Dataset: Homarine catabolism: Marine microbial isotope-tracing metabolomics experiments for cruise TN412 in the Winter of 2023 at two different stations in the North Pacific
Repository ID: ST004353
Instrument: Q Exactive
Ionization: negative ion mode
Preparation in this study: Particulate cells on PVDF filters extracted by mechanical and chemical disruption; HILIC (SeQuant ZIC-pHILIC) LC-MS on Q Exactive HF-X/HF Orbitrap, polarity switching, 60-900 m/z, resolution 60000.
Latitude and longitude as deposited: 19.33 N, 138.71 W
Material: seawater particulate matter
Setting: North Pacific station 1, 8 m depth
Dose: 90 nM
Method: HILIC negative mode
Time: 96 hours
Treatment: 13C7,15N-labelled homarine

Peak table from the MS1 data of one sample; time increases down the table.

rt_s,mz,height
1012,107.043,4.5e4
1014,109.040,2.6e5
1014,92.024,1.0e5
1014,136.051,8.8e4
1014,145.051,7.7e4
1014,122.035,6.8e4
1014,95.024,5.7e4
1014,124.051,4.6e4
1014,312.897,4.5e4
1016,133.984,2.7e5
1016,118.926,4.8e4
1017,61.027,6.5e4
1017,187.958,4.9e4
1017,253.924,4.6e4
1018,90.009,6.0e4
1021,114.933,8.8e4
1021,163.062,5.8e4
1022,263.912,4.6e4
1023,190.974,4.3e5
1023,61.002,1.2e5
1023,105.045,7.2e4
1023,134.035,4.6e4
1023,221.937,4.3e4
1026,61.017,2.1e5
1026,61.115,1.7e5
1027,61.004,5.5e4
1027,254.924,4.5e4
1032,256.424,5.1e4
1032,122.035,4.4e4
1033,257.423,4.2e4
1036,117.928,1.9e5
1036,61.027,8.1e4
1036,194.905,7.8e4
1037,221.445,4.1e4
1038,134.981,2.6e5
1041,158.963,4.9e4
1043,243.932,4.5e4
1044,99.925,6.4e4
1044,129.055,6.4e4
1045,68.013,6.7e4
1045,82.029,5.0e4
1045,115.003,4.2e4
1046,255.923,7.5e4
1046,221.937,4.1e4
1047,337.906,4.2e4
1047,221.943,4.1e4
1051,209.009,2.6e5
1051,165.019,1.2e5
1052,253.924,4.5e4
1054,107.035,2.1e5
1056,61.027,6.9e4
1059,263.912,4.9e4
1060,107.035,2.8e5
1060,109.040,1.8e5
1060,132.056,1.6e5
1060,105.045,9.2e4
1060,120.056,9.1e4
1060,121.051,8.3e4
1060,148.051,7.1e4
1060,123.055,4.8e4
1060,78.918,4.4e4
1061,92.024,6.6e4
1061,157.011,4.3e4
1061,312.897,4.2e4
1062,214.080,1.2e5
1064,117.928,4.0e5
1064,114.933,1.7e5
1064,118.926,1.1e5
1064,237.124,4.4e4
1064,134.894,4.2e4
1065,194.906,1.7e5
1065,99.925,1.1e5
1066,220.945,6.5e4
1068,61.017,2.3e5
1068,61.001,1.9e5
1069,158.963,5.6e4
1073,61.036,6.9e4
1073,221.445,4.4e4
1075,61.017,1.0e5
1075,90.009,4.7e4
1080,61.001,3.7e5
1080,115.075,1.9e5
1080,135.982,4.9e4
1081,313.397,4.2e4
1082,130.040,1.5e5
1082,163.062,1.3e5
1082,171.067,1.2e5
1082,159.067,9.6e4
1082,61.002,9.2e4
1082,93.008,8.2e4
1082,121.040,6.8e4
1082,215.010,4.6e4
1083,300.924,4.8e4
1083,186.078,4.7e4
1083,187.958,4.4e4
1085,83.024,4.4e5
1085,109.040,4.4e5
1085,91.029,3.4e5
1085,132.056,3.0e5
1085,68.013,1.8e5
